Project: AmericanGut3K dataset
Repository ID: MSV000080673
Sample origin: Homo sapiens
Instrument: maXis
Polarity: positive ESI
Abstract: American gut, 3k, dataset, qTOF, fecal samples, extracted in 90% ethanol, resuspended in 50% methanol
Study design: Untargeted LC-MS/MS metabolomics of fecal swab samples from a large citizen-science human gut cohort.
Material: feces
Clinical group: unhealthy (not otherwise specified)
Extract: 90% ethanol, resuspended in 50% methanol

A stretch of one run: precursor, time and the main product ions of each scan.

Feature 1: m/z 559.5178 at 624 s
Very strong, over 70% at m/z 559.5190.
Weak, up to 10% at m/z 87.0438 107.9679 124.0836 126.0725 330.8404 349.2146 394.8846 406.1535 437.1931 459.2850 469.3186 498.9323 515.3309 516.3230 516.7401 517.9233 556.3650 556.4234 557.2758 557.3719 557.4115.

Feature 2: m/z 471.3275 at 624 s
Very strong, over 70% at m/z 471.3337.
Medium, 10 to 30% at m/z 90.9765 271.0462 468.5517 469.2751 469.3611 469.4097.
Weak, up to 10% at m/z 93.0691 250.1272 303.1431 311.1279 336.7989 401.2847 405.2119 451.0091 457.4697 468.3265 468.4238 469.0108 469.5542.

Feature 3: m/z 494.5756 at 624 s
Very strong, over 70% at m/z 218.1236 324.3258 363.1676 363.7885 410.2255 414.2484 471.1096 492.5540.
Strong, 30 to 70% at m/z 143.0728 158.9600 222.9613 234.8181 296.8839 319.8056 343.0871 345.3467 426.7963 435.2553 449.2269 453.9585 455.0341 489.8014.

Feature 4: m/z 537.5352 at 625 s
Very strong, over 70% at m/z 282.2800 537.5380.
Medium, 10 to 30% at m/z 281.2966 283.2831 299.3041.
Weak, up to 10% at m/z 230.9871 259.7562 284.2841 300.3056 489.8132 535.3344.

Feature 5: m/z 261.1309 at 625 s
Very strong, over 70% at m/z 261.1298.
Weak, up to 10% at m/z 88.0455 90.9748 159.0735 162.1053 175.0608 258.8500 259.1054.

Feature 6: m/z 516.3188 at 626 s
Very strong, over 70% at m/z 98.9806 263.1984 277.8139 321.2296 457.4006 479.3105.
Strong, 30 to 70% at m/z 85.1045 180.1145 189.1577 193.8225 231.0842 236.1566 266.1225 273.1112 277.1060 295.2004 313.2040 355.2056 455.2004 469.3040 513.3478 514.3154.

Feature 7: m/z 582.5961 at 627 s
Very strong, over 70% at m/z 537.5405.
Strong, 30 to 70% at m/z 281.2972 282.2769 299.3079 538.5405.
Medium, 10 to 30% at m/z 87.0414 300.2978 310.3034 539.5678 559.3542 580.3494.
Weak, up to 10% at m/z 139.0706 222.1358 229.1330 283.2886 301.0010 329.2014 480.4505 537.4842 554.3955 579.8478 579.9965.

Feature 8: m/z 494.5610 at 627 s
Very strong, over 70% at m/z 494.5672.
Weak, up to 10% at m/z 98.9846 151.0542 158.9620 175.1459 201.8048 213.1239 220.8812 270.3204 294.0223 317.1966 358.9583 433.2114 435.2749 436.3639 437.1916 447.7663 457.3256 489.3440 490.9536 491.2357 492.5436.

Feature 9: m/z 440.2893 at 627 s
Very strong, over 70% at m/z 438.5038.
Medium, 10 to 30% at m/z 319.1814 438.2405.
Weak, up to 10% at m/z 87.0436 145.0786 149.0982 162.9071 177.1623 219.1718 226.9776 238.1069 352.6826 359.1468 385.0334 437.2358 438.3263 438.4081 440.2923.

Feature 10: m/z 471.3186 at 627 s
Very strong, over 70% at m/z 90.9787 215.1773 253.0973 331.0527 468.3966 469.3375 469.4500.
Strong, 30 to 70% at m/z 78.0447 162.9937 212.2335 213.1211 218.9206 283.1721 283.9227 303.1632 400.9384 410.9837 469.3059 469.3929 469.5413.

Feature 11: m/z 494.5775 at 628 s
Very strong, over 70% at m/z 158.9622 375.2471 407.2057.
Strong, 30 to 70% at m/z 97.1013 98.9819 165.0760 165.1310 179.0639 326.8697 360.2279 373.2121 373.2616 414.9756 435.3078 453.3260 454.3285 479.2986 492.4584 492.5150.

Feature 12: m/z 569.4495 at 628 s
Very strong, over 70% at m/z 569.4530.
Medium, 10 to 30% at m/z 567.2952.
Weak, up to 10% at m/z 99.0799 135.1139 149.0572 235.0202 241.9064 244.1217 245.1349 261.1325 283.2813 295.1878 298.0033 356.9789 376.1602 437.2446 503.0838 508.2902 523.4003 527.3551 534.6958 553.3771.

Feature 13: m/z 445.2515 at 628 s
Very strong, over 70% at m/z 443.2946.
Strong, 30 to 70% at m/z 443.3348.
Medium, 10 to 30% at m/z 97.0962 122.1058 137.0542 325.1696 353.2374 357.1896 383.1714 399.2305 440.2223 442.3563 442.9855 443.2579.

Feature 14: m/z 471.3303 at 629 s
Very strong, over 70% at m/z 471.3329.
Medium, 10 to 30% at m/z 89.0589.
Weak, up to 10% at m/z 170.9634 202.2511 206.8937 234.1814 235.2180 245.2242 269.0037 353.1505 354.9386 364.0781 367.3341 372.1505 410.3865 451.1961 468.3083 468.4090 469.0066 469.2001 469.4117 469.5395.

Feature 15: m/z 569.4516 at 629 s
Very strong, over 70% at m/z 569.4518.
Medium, 10 to 30% at m/z 567.3618.
Weak, up to 10% at m/z 157.1277 170.1511 200.1227 244.9675 284.2877 316.0223 328.8115 368.1477 368.3595 371.2227 507.2284 507.2854 515.3531 527.0242 527.3604 544.7680 550.5211 553.4979 566.5797 567.6257.

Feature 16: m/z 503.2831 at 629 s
Very strong, over 70% at m/z 503.2836.
Medium, 10 to 30% at m/z 457.2842 501.3422.
Weak, up to 10% at m/z 183.0659 270.3183 331.3242 336.9768 367.3107 370.1156 381.1431 399.2366 409.3156 437.1975 458.2813 461.2936 464.9642 500.9633.
